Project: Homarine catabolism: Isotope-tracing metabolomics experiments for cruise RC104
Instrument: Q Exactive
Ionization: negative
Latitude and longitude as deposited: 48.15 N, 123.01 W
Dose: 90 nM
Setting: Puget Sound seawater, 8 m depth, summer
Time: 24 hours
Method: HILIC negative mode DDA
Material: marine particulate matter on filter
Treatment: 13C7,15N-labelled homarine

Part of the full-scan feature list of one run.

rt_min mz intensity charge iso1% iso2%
0.08 82.953 2.8e5 - - -
0.08 85.998 1.9e5 - - -
0.12 61.001 1.3e5 - - -
0.24 61.001 1.5e5 - - -
0.45 61.995 2.1e6 - - -
0.45 214.081 1.8e5 - - -
0.48 61.001 1.8e5 - - -
0.51 61.995 2.2e6 - - -
0.51 62.996 2.0e6 - - -
0.51 61.000 1.9e5 - - -
0.56 61.995 2.0e6 - - -
0.60 83.024 6.4e5 - - -
0.60 82.040 2.1e5 - - -
0.60 82.029 1.6e5 - - -
0.63 61.995 2.1e6 - - -
0.78 61.987 7.5e5 - - -
0.81 188.939 1.6e5 - - -
0.83 214.081 1.6e5 - - -
0.87 61.995 1.7e6 - - -
0.89 162.959 1.8e5 - - -
0.91 100.984 2.1e5 - - -
1.07 94.979 1.0e6 - - -
1.07 228.931 1.7e5 - - -
1.11 61.987 6.4e5 - - -
1.11 61.000 1.2e5 - - -
1.29 61.995 1.5e6 - - -
1.41 301.048 1.4e5 1 12 -
1.43 315.197 1.3e5 1 21 -
1.45 247.170 8.4e5 1 15 -
1.45 249.186 1.3e5 1 21 -
1.45 225.186 1.2e5 1 15 41
1.48 227.201 1.2e5 1 17 -
1.50 289.181 9.1e5 1 19 -
1.50 317.212 8.1e5 1 22 2
1.52 291.197 7.1e5 1 18 -
1.52 267.196 4.4e5 1 18 -
1.52 269.212 3.3e5 1 19 -
1.52 199.170 2.9e5 1 16 -
1.52 359.223 2.2e5 1 25 -
1.52 197.154 1.4e5 1 23 28
1.54 62.996 1.7e6 - - -
1.54 61.987 6.4e5 - - -
1.54 331.191 3.4e5 1 23 -
1.54 223.019 3.3e5 1 6 -
1.54 261.150 2.3e5 1 16 -
1.54 61.001 1.6e5 - - -
1.57 61.995 1.9e6 - - -
1.57 265.181 3.6e5 1 17 -
1.57 347.186 1.4e5 1 22 -
1.57 214.081 1.3e5 - - -
1.59 333.207 1.2e6 1 21 2
1.59 263.165 9.8e5 1 17 2
1.59 61.001 1.6e5 - - -
1.62 307.191 2.9e5 - - -
1.62 281.176 1.4e5 - - -
1.64 283.191 1.9e5 1 17 -
1.64 214.081 1.3e5 - - -
1.66 61.987 6.2e5 - - -
1.66 171.138 2.3e5 1 12 -
1.68 157.122 4.2e5 - - -
1.68 305.176 3.5e5 1 17 -
1.68 349.202 3.3e5 1 18 -
1.68 165.091 2.8e5 1 12 -
1.68 279.160 2.8e5 1 19 -
1.75 214.080 1.4e5 - - -
1.80 106.040 1.1e6 1 6 -
1.80 107.035 2.3e5 - - -
1.80 319.140 1.7e5 1 14 -
1.82 61.987 5.8e5 - - -
1.82 351.218 4.3e5 1 24 4
1.84 143.107 3.6e5 - - -
1.84 223.134 1.2e5 1 14 -
1.89 214.081 1.4e5 - - -
1.91 61.000 1.2e5 - - -
1.98 207.012 2.5e5 1 13 -
1.98 185.027 1.3e5 - - -
1.98 214.080 1.2e5 - - -
2.01 116.927 1.4e6 - - -
2.01 129.091 1.5e5 - - -
2.03 243.171 1.8e5 1 13 -
2.07 117.927 1.5e5 1 8 -
2.19 106.040 1.7e6 1 5 -
2.19 107.035 3.9e5 - - -
2.19 132.056 2.1e5 1 7 -
2.19 91.029 2.1e5 - - -
2.19 125.060 1.3e5 1 10 -
2.26 149.060 5.0e5 1 8 -
2.26 229.155 2.7e5 1 15 -
2.26 214.080 1.4e5 - - -
2.29 115.075 1.1e6 1 7 -
2.31 367.212 1.5e5 1 25 -
2.33 61.995 1.7e6 - - -
2.35 155.070 1.5e5 1 18 -
2.38 183.102 5.2e5 1 11 -
2.38 193.086 2.9e5 - - -
2.38 297.171 1.7e5 1 20 -
2.38 181.086 1.6e5 - - -
2.38 215.083 1.6e5 2 26 -
2.38 245.103 1.6e5 - - -
2.40 61.995 1.5e6 - - -
2.40 91.021 5.3e5 - - -
2.40 237.124 2.2e5 - - -
2.40 201.124 1.7e5 - - -
2.40 227.140 1.3e5 - - -
2.40 207.102 1.2e5 - - -
2.42 233.103 7.7e5 1 11 12
2.42 101.060 2.4e5 1 6 -
2.44 61.987 1.3e6 - - -
2.49 61.995 1.7e6 - - -
2.51 62.996 1.6e6 - - -
2.55 214.081 1.3e5 - - -
2.58 61.987 8.1e5 - - -
2.60 83.024 3.4e5 1 5 -
2.62 107.035 3.2e5 - - -
2.62 109.040 2.8e5 1 6 -
2.62 91.029 1.8e5 - - -
2.62 145.051 1.3e5 - - -
2.64 132.056 1.9e5 - - -
2.64 98.955 1.2e5 - - -
2.73 61.995 1.5e6 - - -
2.73 61.987 9.5e5 - - -
2.77 145.051 1.4e5 - - -
2.81 214.081 1.4e5 - - -
2.81 61.001 1.3e5 - - -
2.84 113.023 1.2e5 - - -
2.86 125.034 4.8e5 1 9 3
2.93 61.987 1.0e6 - - -
3.06 214.081 1.5e5 - - -
3.15 61.001 1.3e5 - - -
3.19 62.996 1.6e6 - - -
3.23 61.995 1.5e6 - - -
3.30 82.040 1.4e5 - - -
3.39 61.995 1.5e6 - - -
3.41 61.001 1.3e5 - - -
3.43 61.987 9.7e5 - - -
3.53 61.987 1.0e6 - - -
3.55 214.081 1.5e5 - - -
3.59 61.987 1.1e6 - - -
3.68 107.035 3.0e5 - - -
3.75 61.987 1.1e6 - - -
3.75 61.000 1.3e5 - - -
3.77 106.040 1.4e6 1 5 1
3.77 132.056 1.6e5 - - -
3.80 134.046 1.8e5 - - -
3.82 61.987 1.1e6 - - -
3.88 87.044 2.4e5 1 5 -
3.88 61.001 1.4e5 - - -
3.97 214.081 1.4e5 - - -
4.01 132.056 1.7e5 - - -
4.08 61.001 1.3e5 - - -
4.11 61.987 1.1e6 - - -
4.17 106.040 1.4e6 - - -
4.17 107.035 2.9e5 - - -
4.21 214.081 1.4e5 - - -
4.26 61.995 1.6e6 - - -
4.26 61.987 1.1e6 - - -
4.28 62.996 1.6e6 - - -
4.28 61.000 1.4e5 - - -
4.39 61.987 1.1e6 - - -
4.41 122.024 1.4e5 1 11 -
4.43 61.995 1.5e6 - - -
4.43 82.953 1.3e5 - - -
4.50 61.987 1.1e6 - - -
4.50 143.070 1.2e5 1 12 -
4.63 61.001 1.3e5 - - -
4.78 214.081 1.4e5 - - -
4.89 61.987 1.2e6 - - -
4.91 107.035 3.3e5 1 3 -
4.91 145.051 1.4e5 - - -
4.96 61.995 1.7e6 - - -
5.00 61.001 1.2e5 - - -
5.09 135.043 1.5e5 - - -
5.09 61.000 1.3e5 - - -
5.13 134.046 1.7e6 - - -
5.22 135.049 1.4e5 - - -
5.26 61.000 1.2e5 - - -
5.33 61.995 1.4e6 - - -
5.39 126.904 5.0e5 - - -
5.42 214.081 1.5e5 1 17 -
5.58 146.965 7.8e5 - - -
5.58 209.948 1.3e5 1 15 18
5.62 61.987 7.5e6 - - -
5.62 61.995 1.8e6 - - -
5.69 62.996 1.7e6 - - -
5.71 61.001 1.3e5 - - -
5.73 214.081 1.6e5 - - -
5.80 61.000 1.4e5 - - -
5.85 107.035 2.2e5 - - -
5.87 82.040 1.5e5 - - -
5.98 61.001 1.3e5 - - -
6.03 71.013 1.8e5 - - -
6.03 214.080 1.3e5 - - -
6.05 106.040 1.9e6 1 6 -
6.05 107.035 4.4e5 - - -
6.05 132.056 2.3e5 - - -
6.05 91.029 2.1e5 - - -
6.05 145.051 1.5e5 - - -
6.08 91.039 1.3e5 - - -
6.17 136.039 1.6e5 - - -
6.19 144.060 2.6e5 - - -
